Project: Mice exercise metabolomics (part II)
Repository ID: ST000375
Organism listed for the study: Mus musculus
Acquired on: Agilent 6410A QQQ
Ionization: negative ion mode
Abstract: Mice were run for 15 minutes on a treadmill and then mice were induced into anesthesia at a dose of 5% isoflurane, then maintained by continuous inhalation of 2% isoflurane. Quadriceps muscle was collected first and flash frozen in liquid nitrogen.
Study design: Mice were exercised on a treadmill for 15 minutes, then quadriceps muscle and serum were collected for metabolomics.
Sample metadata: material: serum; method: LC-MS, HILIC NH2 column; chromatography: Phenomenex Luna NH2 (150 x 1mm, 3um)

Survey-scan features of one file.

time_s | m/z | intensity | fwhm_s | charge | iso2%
1052 | 210.933 | 7.9e3 | 48 | - | -
1052 | 288.913 | 7.1e3 | 43 | - | -
1053 | 292.894 | 2.6e3 | 53 | - | -
1057 | 134.897 | 4.4e3 | 12 | - | -
1057 | 255.235 | 3.6e3 | 39 | - | -
1058 | 194.908 | 1.2e4 | 12 | - | -
1059 | 272.885 | 5.7e3 | 13 | - | -
1060 | 422.010 | 2.4e3 | 11 | 1 | -
1060 | 195.908 | 2.3e3 | 6 | - | -
1061 | 362.052 | 1.7e5 | 8 | 1 | 3
1061 | 725.109 | 7.6e3 | 6 | 1 | 7
1061 | 384.034 | 6.6e3 | 9 | 1 | -
1061 | 440.029 | 3.9e3 | 9 | 1 | -
1061 | 518.007 | 3.5e3 | 7 | 1 | 13
1062 | 420.010 | 6.3e3 | 9 | - | -
1063 | 197.810 | 3.0e3 | 39 | - | -
1074 | 292.894 | 2.7e3 | 36 | - | -
1079 | 195.816 | 2.3e3 | 9 | - | -
1080 | 286.914 | 1.5e4 | 42 | 1 | -
1080 | 312.909 | 3.1e3 | 81 | - | -
1081 | 233.926 | 4.4e3 | 41 | - | -
1082 | 232.927 | 2.3e4 | 43 | - | -
1084 | 247.043 | 3.7e3 | 59 | 1 | -
1087 | 195.813 | 2.7e3 | 26 | - | -
1089 | 208.936 | 1.7e4 | 60 | - | -
1089 | 234.924 | 3.7e3 | 14 | - | -
1090 | 172.960 | 1.1e4 | 115 | - | -
1090 | 364.891 | 3.1e3 | 39 | - | -
1090 | 487.284 | 2.3e3 | 87 | - | -
1091 | 234.927 | 3.2e3 | 27 | - | -
1092 | 784.151 | 2.9e3 | 11 | 1 | -
1093 | 310.903 | 2.5e3 | 32 | - | -
1094 | 210.935 | 7.6e3 | 17 | - | -
1095 | 288.912 | 7.4e3 | 43 | - | -
1095 | 258.923 | 4.1e3 | 60 | 1 | -
1096 | 336.900 | 3.7e3 | 47 | - | -
1097 | 133.017 | 2.7e3 | 9 | - | -
1098 | 255.236 | 3.2e3 | 11 | - | -
1103 | 297.001 | 1.2e4 | 7 | - | -
1103 | 551.043 | 8.0e3 | 6 | 1 | -
